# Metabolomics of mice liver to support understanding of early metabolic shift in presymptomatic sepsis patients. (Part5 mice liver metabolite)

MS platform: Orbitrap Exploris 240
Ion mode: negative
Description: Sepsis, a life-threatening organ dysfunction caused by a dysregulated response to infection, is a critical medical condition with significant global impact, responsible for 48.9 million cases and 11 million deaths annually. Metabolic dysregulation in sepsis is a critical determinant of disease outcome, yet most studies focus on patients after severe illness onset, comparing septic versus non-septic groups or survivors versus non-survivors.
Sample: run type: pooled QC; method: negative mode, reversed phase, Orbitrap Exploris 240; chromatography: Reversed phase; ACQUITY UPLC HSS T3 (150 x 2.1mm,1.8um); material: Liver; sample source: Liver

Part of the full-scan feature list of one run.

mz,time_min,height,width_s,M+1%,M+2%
241.914,14.28,1.1e5,3,-,-
174.926,14.28,6.2e4,17,-,-
158.939,14.28,5.3e4,20,-,-
86.947,14.28,4.8e4,10,-,-
259.872,14.28,4.7e4,12,-,-
165.894,14.28,4.5e4,13,-,-
297.925,14.28,4.2e4,111,-,-
142.929,14.28,3.9e4,13,-,-
131.944,14.28,3.9e4,18,-,-
201.866,14.28,3.7e4,5,-,-
225.799,14.28,3.5e4,5,-,-
212.921,14.29,4.6e4,15,-,-
327.831,14.30,5.1e4,39,-,-
357.922,14.31,3.8e4,45,-,-
102.933,14.32,1.0e5,5,-,-
271.874,14.32,4.1e4,11,-,-
146.884,14.32,4.0e4,101,-,-
450.842,14.32,3.9e4,22,-,-
219.951,14.33,1.2e5,51,-,-
154.974,14.33,4.8e4,20,-,-
308.864,14.34,4.3e4,28,-,-
507.876,14.38,4.5e4,43,-,-
470.198,14.40,8.2e4,12,-,-
598.854,14.40,4.9e4,25,-,-
166.994,14.40,4.9e4,115,-,-
500.156,14.40,4.1e4,15,-,-
214.880,14.40,3.7e4,16,-,-
487.170,14.41,9.0e4,12,-,-
191.932,14.41,5.5e4,27,-,-
164.896,14.41,3.9e4,3,-,-
256.921,14.41,3.6e4,11,-,-
502.156,14.41,3.6e4,10,-,-
475.196,14.42,7.5e4,14,-,-
445.239,14.42,6.8e4,14,-,-
633.167,14.43,5.6e4,12,-,-
712.459,14.43,5.3e4,11,48,-
189.889,14.43,4.3e4,8,-,-
425.170,14.44,2.6e5,11,33,-
464.164,14.44,2.0e5,14,30,38
454.135,14.44,1.7e5,11,21,63
383.189,14.44,1.6e5,7,32,-
460.213,14.44,1.5e5,14,-,-
402.163,14.44,1.5e5,11,-,-
450.184,14.44,1.4e5,11,24,29
444.106,14.44,1.0e5,11,-,-
446.103,14.44,7.6e4,10,-,-
259.872,14.44,5.0e4,10,-,-
260.917,14.44,4.9e4,43,-,-
136.892,14.44,4.3e4,16,-,-
114.949,14.44,3.9e4,17,-,-
444.879,14.44,3.9e4,11,-,-
195.855,14.44,3.6e4,6,-,-
223.902,14.45,1.1e5,15,-,-
304.914,14.45,6.4e4,10,-,-
473.190,14.45,6.3e4,11,-,-
501.155,14.45,5.0e4,16,-,-
565.097,14.45,4.8e4,13,-,-
340.203,14.45,4.4e4,10,-,-
477.141,14.45,4.4e4,9,-,-
410.198,14.45,3.9e4,11,-,-
289.895,14.45,3.9e4,25,-,-
339.859,14.45,3.6e4,5,-,-
503.156,14.46,7.6e4,13,-,-
575.125,14.46,6.5e4,13,-,-
440.155,14.46,6.2e4,12,-,-
688.753,14.46,6.0e4,6,-,-
159.887,14.46,3.9e4,37,-,-
246.908,14.46,3.7e4,7,-,-
497.156,14.47,4.7e4,11,-,-
461.216,14.48,5.0e4,12,-,-
342.854,14.48,4.5e4,80,-,-
164.896,14.48,3.9e4,5,-,-
414.196,14.48,3.9e4,11,-,-
262.858,14.48,3.8e4,3,-,-
204.018,14.49,4.1e4,16,-,-
191.946,14.51,3.9e4,50,-,-
357.922,14.52,4.8e4,15,-,-
293.179,14.52,3.6e4,8,-,-
101.981,14.53,3.7e4,20,-,-
793.691,14.54,3.9e4,6,-,-
203.074,14.56,4.0e4,11,-,-
292.883,14.56,3.6e4,6,-,-
260.902,14.57,4.1e4,22,-,-
384.874,14.57,3.7e4,18,-,-
223.951,14.57,3.7e4,16,-,-
624.708,14.58,3.7e4,28,-,-
324.908,14.60,4.0e4,12,-,-
159.878,14.64,3.6e4,18,-,-
320.834,14.67,3.7e4,30,-,-
219.951,14.69,8.4e4,9,-,-
209.919,14.71,5.3e4,7,-,-
256.868,14.71,3.5e4,19,-,-
216.870,14.72,3.7e4,13,-,-
327.906,14.72,3.6e4,3,-,-
304.915,14.74,4.3e4,7,-,-
349.903,14.75,3.9e4,18,-,-
673.742,14.75,3.7e4,5,-,-
203.087,14.75,3.6e4,5,-,-
223.901,14.76,1.1e5,21,-,-
274.960,14.77,4.8e4,16,-,-
86.947,14.78,4.6e4,5,-,-
260.902,14.78,4.2e4,15,-,-
143.914,14.78,4.1e4,4,-,-
235.827,14.78,3.8e4,11,-,-
136.892,14.78,3.5e4,7,-,-
385.163,14.78,3.5e4,14,-,-
308.864,14.80,4.4e4,7,-,-
557.871,14.80,3.9e4,7,-,-
325.906,14.80,3.8e4,13,-,-
89.941,14.80,3.7e4,11,-,-
527.808,14.81,4.7e4,9,-,-
305.870,14.81,3.5e4,14,-,-
617.768,14.83,3.5e4,9,-,-
204.018,14.86,3.7e4,20,-,-
672.780,14.88,3.8e4,30,-,-
355.849,14.90,3.7e4,11,-,-
754.076,14.91,4.7e4,5,-,-
